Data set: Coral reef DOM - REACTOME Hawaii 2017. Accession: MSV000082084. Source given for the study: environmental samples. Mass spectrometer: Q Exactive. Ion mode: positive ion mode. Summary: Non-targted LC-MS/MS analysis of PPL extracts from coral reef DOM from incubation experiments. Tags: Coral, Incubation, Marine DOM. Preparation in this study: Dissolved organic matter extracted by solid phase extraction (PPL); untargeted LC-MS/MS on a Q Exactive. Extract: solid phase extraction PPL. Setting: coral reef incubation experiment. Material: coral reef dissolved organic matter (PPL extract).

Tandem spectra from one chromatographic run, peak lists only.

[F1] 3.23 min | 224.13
peak 179.0703 1000; peak 149.0598 395;
peak 224.1281 299; peak 192.1019 272;
peak 206.1175 54; peak 165.0547 52;
peak 167.0704 51; peak 93.0699 43;
peak 84.0809 36; peak 102.0913 30;
peak 131.0703 28; peak 119.0492 28;
peak 147.0439 23

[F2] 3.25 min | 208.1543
peak 115.0753 1000; peak 163.0389 270;
peak 97.0648 244; peak 117.0909 118;
peak 151.0753 83; peak 191.1277 81;
peak 87.0805 32; peak 105.0699 29;
peak 75.0442 28; peak 133.0648 25

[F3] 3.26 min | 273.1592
peak 167.1178 1000; peak 107.0490 347;
peak 150.0915 174; peak 255.1494 58;
peak 256.1339 35; peak 111.0442 25;
peak 143.0707 20; peak 83.0491 20

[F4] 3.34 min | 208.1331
peak 151.0754 1000; peak 208.1332 605;
peak 133.0647 455; peak 105.0698 380;
peak 163.0753 160; peak 115.0753 127;
peak 163.0390 104; peak 91.0542 96;
peak 79.0544 55; peak 165.0911 38;
peak 103.0542 33; peak 97.0648 30

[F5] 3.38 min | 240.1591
peak 208.1331 1000; peak 151.0753 392;
peak 133.0647 166; peak 163.0752 123;
peak 105.0698 88; peak 91.0541 22

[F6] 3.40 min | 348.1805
peak 330.1697 1000; peak 237.0909 508;
peak 312.1588 191; peak 348.1781 191;
peak 209.0961 160; peak 239.1066 147;
peak 285.1119 85; peak 221.0963 58;
peak 211.1117 40; peak 249.0902 35;
peak 267.1012 33; peak 255.1012 31;
peak 193.1008 30; peak 303.1215 23;
peak 197.0961 22

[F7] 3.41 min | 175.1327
peak 115.0753 1000; peak 97.0648 980;
peak 117.0909 597; peak 75.0443 251;
peak 81.0700 189; peak 79.0544 113;
peak 87.0805 91; peak 99.0804 74;
peak 175.1342 40; peak 101.0957 35;
peak 115.1310 28

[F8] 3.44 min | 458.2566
peak 178.1226 1000; peak 165.0369 320;
peak 458.2573 313; peak 133.0647 244;
peak 115.0753 59; peak 135.0804 47;
peak 105.0699 45; peak 151.0751 36;
peak 177.1147 33; peak 117.0909 31;
peak 266.1207 29; peak 440.2486 27;
peak 189.0904 25; peak 161.0958 23;
peak 173.0957 20

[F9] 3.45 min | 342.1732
peak 342.1736 1000; peak 165.0369 632;
peak 178.1226 447; peak 133.0648 196;
peak 177.1146 181; peak 210.0948 94;
peak 324.1637 87; peak 151.0755 76;
peak 193.1433 72; peak 105.0698 49;
peak 117.0908 45; peak 208.0792 37;
peak 183.0473 33; peak 176.1069 31;
peak 89.0598 30; peak 223.0779 29;
peak 181.0315 27; peak 119.0857 27;
peak 113.0598 27; peak 137.0422 25;
peak 115.0751 24; peak 135.0804 22

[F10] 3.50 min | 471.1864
peak 471.1869 1000; peak 373.2197 270;
peak 333.1878 116; peak 83.0492 34;
peak 315.1780 34; peak 257.1355 14;
peak 331.1705 14; peak 395.1330 13;
peak 227.1255 12; peak 279.0985 10;
peak 277.0952 9; peak 453.1764 9;
peak 249.0996 8; peak 181.0837 8;
peak 425.2298 8

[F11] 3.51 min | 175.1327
peak 97.0648 1000; peak 115.0753 986;
peak 117.0909 590; peak 81.0700 246;
peak 75.0443 230; peak 79.0544 137;
peak 99.0803 109; peak 87.0805 83;
peak 175.1353 41; peak 160.0977 36;
peak 101.0961 32; peak 141.1638 26;
peak 149.0244 21; peak 77.0599 21

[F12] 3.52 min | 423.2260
peak 249.1007 1000; peak 423.2253 560;
peak 247.0850 376; peak 231.0902 246;
peak 191.0589 169; peak 229.0744 169;
peak 133.0172 139; peak 203.0587 120;
peak 205.0743 72; peak 151.0277 65;
peak 189.0428 63; peak 185.0480 52;
peak 131.0016 50; peak 112.9910 48;
peak 115.0063 39; peak 209.0702 35;
peak 173.0482 25; peak 147.0328 21

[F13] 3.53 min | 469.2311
peak 277.0953 1000; peak 249.1006 709;
peak 423.2267 342; peak 247.0847 214;
peak 231.0902 174; peak 229.0736 103;
peak 191.0585 92; peak 326.1746 89;
peak 133.0170 67; peak 203.0586 55;
peak 371.2335 40; peak 189.0430 31;
peak 205.0741 29

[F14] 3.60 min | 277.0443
peak 231.9873 1000; peak 201.9766 604;
peak 277.0447 584; peak 200.9732 266;
peak 230.9839 260; peak 249.1009 140;
peak 121.0603 83; peak 191.0589 82;
peak 189.0433 53; peak 247.0852 42;
peak 231.0905 42; peak 120.0575 29;
peak 133.0172 24; peak 229.0753 24;
peak 112.9908 21

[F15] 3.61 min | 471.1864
peak 471.1868 1000; peak 373.2196 396;
peak 315.1775 191; peak 333.1880 155;
peak 83.0492 29; peak 331.1720 20;
peak 453.1773 18; peak 275.1468 14;
peak 355.2094 14; peak 389.2128 12;
peak 257.1371 10; peak 297.1666 8

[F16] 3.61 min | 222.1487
peak 222.1490 1000; peak 150.0914 349;
peak 108.0807 180; peak 122.0964 81;
peak 204.1382 78; peak 179.1066 76;
peak 99.0440 75; peak 194.1539 72;
peak 106.0651 66; peak 177.0547 64;
peak 205.1225 35; peak 133.0647 33;
peak 105.0698 32; peak 80.0496 31;
peak 110.0963 29; peak 79.0543 28;
peak 151.0754 27; peak 176.1433 24;
peak 179.1258 22; peak 137.0961 22;
peak 124.1121 22; peak 91.0542 21

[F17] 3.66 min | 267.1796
peak 117.0909 1000; peak 75.0442 491;
peak 133.0858 272; peak 115.0753 199;
peak 267.1797 198; peak 175.1328 189;
peak 93.0546 141; peak 151.0964 90;
peak 97.0647 82; peak 99.0803 76;
peak 173.1171 48; peak 191.1276 43;
peak 113.0596 41; peak 101.0960 27;
peak 91.0389 26

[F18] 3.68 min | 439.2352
peak 326.1747 1000; peak 371.2333 483;
peak 403.2590 292; peak 358.2015 200;
peak 251.1063 191; peak 253.1218 186;
peak 296.1637 97; peak 283.1322 87;
peak 328.1908 81; peak 339.2068 69;
peak 223.1130 61; peak 294.1480 45;
peak 221.0961 42; peak 403.1440 31

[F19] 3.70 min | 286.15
peak 153.0672 1000; peak 162.0725 226;
peak 102.0913 50; peak 286.1531 34;
peak 117.0909 22

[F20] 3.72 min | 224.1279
peak 179.0702 1000; peak 149.0597 395;
peak 224.1280 286; peak 167.0703 57;
peak 93.0698 36; peak 151.0753 25

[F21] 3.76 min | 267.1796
peak 75.0443 1000; peak 117.0909 772;
peak 133.0858 649; peak 115.0753 304;
peak 267.1797 222; peak 97.0647 114;
peak 99.0803 102; peak 191.1277 90;
peak 91.0389 83; peak 175.1328 81;
peak 93.0546 73; peak 173.1171 67;
peak 113.0596 66; peak 151.0964 65;
peak 101.0958 23; peak 249.1696 21

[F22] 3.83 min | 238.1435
peak 193.0855 1000; peak 163.0750 891;
peak 181.0855 206; peak 135.0801 170;
peak 238.1432 104; peak 206.1171 68;
peak 133.0645 51; peak 103.0540 33;
peak 105.0697 28; peak 91.0539 27

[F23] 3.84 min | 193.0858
peak 163.0753 1000; peak 135.0804 348;
peak 103.0542 151; peak 105.0698 141;
peak 133.0647 120; peak 79.0543 93;
peak 91.0541 87; peak 131.0491 73;
peak 181.0858 64; peak 193.0855 56;
peak 121.0648 33; peak 117.0909 27;
peak 109.0648 25; peak 149.0598 24;
peak 120.0569 23; peak 97.0648 22

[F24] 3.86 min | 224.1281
peak 179.0703 1000; peak 149.0597 412;
peak 224.1284 291; peak 131.0703 215;
peak 167.0702 55; peak 93.0699 42;
peak 207.1233 27; peak 117.0911 23

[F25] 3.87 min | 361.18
peak 361.1833 1000; peak 215.1256 402;
peak 129.0182 190; peak 185.0809 89;
peak 316.1202 14; peak 177.1143 13;
peak 157.0134 12; peak 139.0031 9

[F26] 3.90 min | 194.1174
peak 194.1175 1000; peak 149.0597 736;
peak 121.0647 417; peak 135.0439 246;
peak 167.0702 110; peak 151.0753 65;
peak 176.1070 65; peak 107.0492 57;
peak 164.0786 24; peak 91.0542 22;
peak 163.0389 20; peak 105.0698 18;
peak 133.0649 18; peak 93.0698 16;
peak 95.0490 15

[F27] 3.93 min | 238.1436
peak 193.0859 1000; peak 163.0753 750;
peak 220.9185 175; peak 181.0858 172;
peak 238.1431 121; peak 135.0804 120;
peak 206.1176 68; peak 133.0648 49;
peak 103.0543 29; peak 91.0540 25;
peak 105.0697 23; peak 192.9580 21

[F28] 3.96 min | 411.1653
peak 411.1659 1000; peak 313.1977 449;
peak 255.1565 201; peak 273.1668 189;
peak 197.1147 107; peak 271.1516 31;
peak 215.1255 31; peak 393.1569 26;
peak 237.0403 21; peak 178.9984 21;
peak 295.0812 18; peak 157.0836 17;
peak 139.0729 16; peak 160.9879 13;
peak 353.1242 11; peak 329.1933 11;
peak 335.1126 10

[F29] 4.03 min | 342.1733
peak 342.1733 1000; peak 165.0368 564;
peak 178.1226 392; peak 177.1147 177;
peak 133.0647 133; peak 210.0948 84;
peak 324.1641 83; peak 151.0753 62;
peak 117.0909 57; peak 105.0697 41;
peak 115.0750 31; peak 208.0794 31;
peak 113.0597 30; peak 182.0490 29;
peak 176.1069 29; peak 181.0313 28;
peak 223.0780 27; peak 137.0416 27;
peak 175.1328 26; peak 265.0853 26;
peak 297.1131 26; peak 183.0477 26

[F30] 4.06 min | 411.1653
peak 411.1661 1000; peak 313.1978 433;
peak 273.1669 178; peak 255.1566 172;
peak 197.1148 105; peak 212.0986 31;
peak 353.1244 27; peak 271.1516 23;
peak 393.1597 20; peak 139.0731 19;
peak 178.9986 18; peak 215.1252 17;
peak 335.1126 14; peak 160.9879 14;
peak 329.1933 12; peak 237.0402 11;
peak 157.0831 10; peak 347.1132 9

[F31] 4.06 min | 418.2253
peak 194.1175 1000; peak 178.1226 970;
peak 400.2152 306; peak 135.0804 254;
peak 151.0753 212; peak 133.0648 124;
peak 115.0753 88; peak 105.0698 73;
peak 418.2283 73; peak 165.0368 63;
peak 265.1427 49; peak 209.1171 45;
peak 212.0986 43; peak 189.0911 33;
peak 173.0961 30; peak 113.0596 28;
peak 97.0648 26; peak 176.1072 23;
peak 221.0633 20

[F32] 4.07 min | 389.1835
peak 139.0060 1000; peak 120.9954 275;
peak 197.0479 241; peak 117.0911 164;
peak 157.0166 116; peak 179.0374 29;
peak 212.0986 29; peak 255.0907 28;
peak 99.0804 27; peak 309.0947 26;
peak 289.1325 22; peak 195.0322 22;
peak 115.0753 22; peak 175.1328 21

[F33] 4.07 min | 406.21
peak 139.0060 1000; peak 197.0478 448;
peak 117.0910 297; peak 120.9954 181;
peak 255.0895 111; peak 157.0167 103;
peak 389.1837 60; peak 215.0578 49;
peak 313.1325 48; peak 179.0381 42;
peak 115.0759 42; peak 175.1337 39;
peak 273.1011 30; peak 202.1337 30;
peak 101.0964 30; peak 344.1786 27;
peak 331.1438 26

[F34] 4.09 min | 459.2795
peak 83.0492 1000; peak 127.0753 363;
peak 87.0441 274; peak 101.0597 191;
peak 141.0909 167; peak 81.0700 161;
peak 129.0909 138; peak 75.0442 120;
peak 159.1016 119; peak 99.0440 89;
peak 201.1120 83; peak 459.2806 83;
peak 447.3469 80; peak 85.0648 71;
peak 212.1182 69; peak 109.0648 68;
peak 309.1900 66; peak 113.0596 64;
peak 133.0858 59; peak 143.0703 54;
peak 115.0753 52; peak 217.1436 50

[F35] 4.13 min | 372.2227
peak 117.0546 1000; peak 89.0597 301;
peak 133.0859 236; peak 355.1964 115;
peak 161.0809 109; peak 177.1121 58;
peak 87.0441 29

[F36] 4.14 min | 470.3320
peak 470.3320 1000; peak 102.0912 423;
peak 83.0492 139; peak 84.0808 43;
peak 452.3214 40; peak 394.2792 17;
peak 160.1331 15; peak 127.0752 13;
peak 141.0909 13; peak 87.0441 12;
peak 81.0699 11; peak 101.0597 10

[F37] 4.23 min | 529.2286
peak 529.2288 1000; peak 431.2615 409;
peak 373.2197 242; peak 391.2303 171;
peak 83.0492 43; peak 389.2143 30;
peak 315.1775 21; peak 413.2515 20;
peak 511.2196 19; peak 333.1876 19;
peak 227.1253 19; peak 355.2095 18;
peak 471.1871 11; peak 453.1762 10;
peak 447.2574 9

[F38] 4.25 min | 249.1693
peak 75.0442 1000; peak 133.0859 447;
peak 115.0753 429; peak 99.0804 211;
peak 97.0648 206; peak 173.1172 181;
peak 249.1683 159; peak 113.0597 120;
peak 91.0390 95; peak 117.0909 80;
peak 191.1277 72; peak 85.0648 50;
peak 217.1331 35; peak 87.0440 27;
peak 79.0544 20

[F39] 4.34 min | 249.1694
peak 75.0442 1000; peak 133.0859 549;
peak 115.0754 272; peak 97.0648 118;
peak 91.0389 111; peak 117.0910 103;
peak 249.1701 77; peak 191.1277 72;
peak 113.0597 56; peak 99.0804 49;
peak 173.1173 37; peak 85.0649 21

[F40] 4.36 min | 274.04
peak 242.0174 1000; peak 196.9596 164;
peak 214.9702 126; peak 168.9646 40;
peak 198.9753 32; peak 274.0434 28

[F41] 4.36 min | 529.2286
peak 529.2291 1000; peak 431.2616 414;
peak 373.2198 246; peak 391.2304 217;
peak 315.1777 55; peak 453.1768 30;
peak 83.0492 28; peak 355.2092 26;
peak 389.2161 26; peak 511.2180 22;
peak 333.1883 22; peak 275.1465 17;
peak 413.2517 16; peak 297.1671 12;
peak 257.1363 12; peak 484.1501 9

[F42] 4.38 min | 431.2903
peak 431.2905 1000; peak 236.1645 643;
peak 102.0913 479; peak 84.0808 73;
peak 173.0961 62; peak 196.1331 36;
peak 100.0757 28; peak 145.0644 17;
peak 131.0491 16; peak 208.1337 15

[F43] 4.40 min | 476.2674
peak 194.1176 1000; peak 149.0597 180;
peak 458.2568 113; peak 178.1227 83;
peak 121.0648 55; peak 165.0368 26;
peak 133.0647 26; peak 83.0492 24;
peak 151.0754 24; peak 167.0702 22

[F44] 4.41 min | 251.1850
peak 117.0910 1000; peak 175.1329 166;
peak 251.1853 127; peak 193.1434 79;
peak 99.0804 69; peak 115.0753 63;
peak 101.0960 37; peak 75.0443 20

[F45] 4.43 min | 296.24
peak 264.8677 1000; peak 117.0910 269;
peak 251.1852 230; peak 175.1328 90;
peak 193.1434 39; peak 115.0753 22

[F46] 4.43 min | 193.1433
peak 101.0597 1000; peak 101.0961 975;
peak 119.0703 612; peak 83.0856 490;
peak 89.0597 423; peak 75.0442 411;
peak 137.0808 164; peak 119.1066 101;
peak 193.1435 80; peak 103.0753 76;
peak 117.0909 71; peak 145.1223 56;
peak 83.0493 38; peak 175.1324 27

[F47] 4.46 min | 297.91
peak 266.8658 1000; peak 297.9077 225;
peak 216.1491 61; peak 263.1307 58;
peak 217.1522 42; peak 147.0474 42;
peak 102.0914 41; peak 157.9549 31;
peak 205.0894 26; peak 85.0284 20

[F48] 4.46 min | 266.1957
peak 115.0754 1000; peak 249.1694 225;
peak 97.0648 219; peak 133.0858 111;
peak 75.0442 91; peak 117.0909 88;
peak 173.1172 39; peak 231.1590 35;
peak 129.0182 29; peak 87.0805 27;
peak 191.1278 24

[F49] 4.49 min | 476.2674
peak 194.1176 1000; peak 149.0598 175;
peak 458.2571 112; peak 178.1227 89;
peak 121.0647 53

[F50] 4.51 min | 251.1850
peak 117.0910 1000; peak 251.1852 154;
peak 135.1016 114; peak 175.1329 48;
peak 99.0805 39; peak 115.0754 24

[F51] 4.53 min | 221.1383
peak 145.0859 1000; peak 87.0441 641;
peak 117.0910 315; peak 178.1225 117;
peak 105.0546 73; peak 85.0648 68;
peak 77.0599 36; peak 151.0755 25;
peak 131.0701 24; peak 105.0699 22

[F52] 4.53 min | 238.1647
peak 145.0860 1000; peak 117.0910 444;
peak 221.1386 203; peak 87.0441 132;
peak 105.0547 80; peak 161.1176 38;
peak 163.0964 29; peak 77.0600 21

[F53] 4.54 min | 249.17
peak 115.0753 1000; peak 75.0443 331;
peak 97.0648 314; peak 133.0859 163;
peak 117.0909 157; peak 249.1696 62;
peak 173.1172 47; peak 99.0804 46;
peak 113.0597 35; peak 87.0805 32;
peak 191.1278 23; peak 91.0390 20

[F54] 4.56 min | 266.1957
peak 115.0754 1000; peak 97.0648 193;
peak 249.1695 147; peak 75.0443 82;
peak 231.1591 80; peak 117.0910 78;
peak 133.0859 67; peak 173.1173 55;
peak 87.0805 22

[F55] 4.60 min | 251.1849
peak 117.0910 1000; peak 175.1328 177;
peak 251.1851 147; peak 99.0804 66;
peak 115.0753 63; peak 233.1748 24;
peak 101.0961 23

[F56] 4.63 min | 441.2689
peak 83.0493 1000; peak 127.0754 266;
peak 141.0910 253; peak 87.0441 167;
peak 81.0700 149; peak 441.2712 131;
peak 101.0597 122; peak 75.0443 120;
peak 129.0910 96; peak 159.1016 75;
peak 85.0649 74; peak 99.0441 58;
peak 113.0596 53; peak 131.0703 50;
peak 115.0754 47; peak 157.0861 46;
peak 129.0546 46; peak 109.0648 46;
peak 97.0649 45; peak 143.0704 34;
peak 111.0804 34; peak 85.0285 33

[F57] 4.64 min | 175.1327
peak 97.0648 1000; peak 115.0754 860;
peak 117.0910 709; peak 75.0442 253;
peak 81.0700 200; peak 99.0804 122;
peak 79.0544 97; peak 87.0803 71;
peak 154.0749 60; peak 175.1340 35;
peak 157.0320 35; peak 141.1641 27;
peak 101.0958 23

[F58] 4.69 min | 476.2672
peak 194.1174 1000; peak 178.1225 762;
peak 135.0803 178; peak 151.0753 169;
peak 458.2568 156; peak 133.0647 117;
peak 115.0752 65; peak 267.1586 61;
peak 165.0367 52; peak 105.0698 50;
peak 173.0961 40; peak 191.1065 35;
peak 216.1489 35; peak 161.0959 25;
peak 176.1070 25; peak 189.0909 24;
peak 476.2679 23; peak 97.0647 21

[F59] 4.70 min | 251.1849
peak 117.0909 1000; peak 251.1850 125;
peak 175.1328 107; peak 115.0753 76;
peak 99.0804 54; peak 233.1746 23

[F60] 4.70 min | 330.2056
peak 330.2060 1000; peak 102.0913 305;
peak 135.0804 220; peak 84.0808 107;
peak 267.1375 84; peak 107.0490 26;
peak 178.1226 9; peak 312.1947 9;
peak 196.1330 8; peak 241.1219 8

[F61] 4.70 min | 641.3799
peak 596.3231 1000; peak 551.2643 171;
peak 419.2073 125; peak 553.2803 104;
peak 641.3862 85; peak 216.1490 66;
peak 329.1933 48; peak 139.0729 33;
peak 155.0677 33

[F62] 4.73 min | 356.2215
peak 356.2221 1000; peak 161.0960 281;
peak 102.0913 263; peak 84.0808 134;
peak 101.0597 81; peak 293.1529 74;
peak 117.0910 57; peak 175.1328 16;
peak 147.0651 15; peak 133.0647 14;
peak 177.1145 14; peak 83.0492 13;
peak 159.0805 12; peak 339.2025 11;
peak 216.1492 10; peak 205.1068 10;
peak 115.0752 9; peak 338.2094 9;
peak 105.0700 8; peak 103.0391 7;
peak 173.0957 7; peak 235.1123 7

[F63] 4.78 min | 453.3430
peak 453.3433 1000; peak 435.3329 354;
peak 100.1120 321; peak 209.1648 320;
peak 210.1488 265; peak 226.1914 111;
peak 336.2276 103; peak 182.1539 101;
peak 407.1953 67; peak 326.2797 55;
peak 139.0865 40; peak 128.0705 34;
peak 83.0856 28; peak 228.1592 25;
peak 111.0439 23; peak 417.3222 21;
peak 227.1753 19; peak 127.0865 19;
peak 140.0704 17; peak 335.2436 14;
peak 308.2681 13; peak 216.1492 13
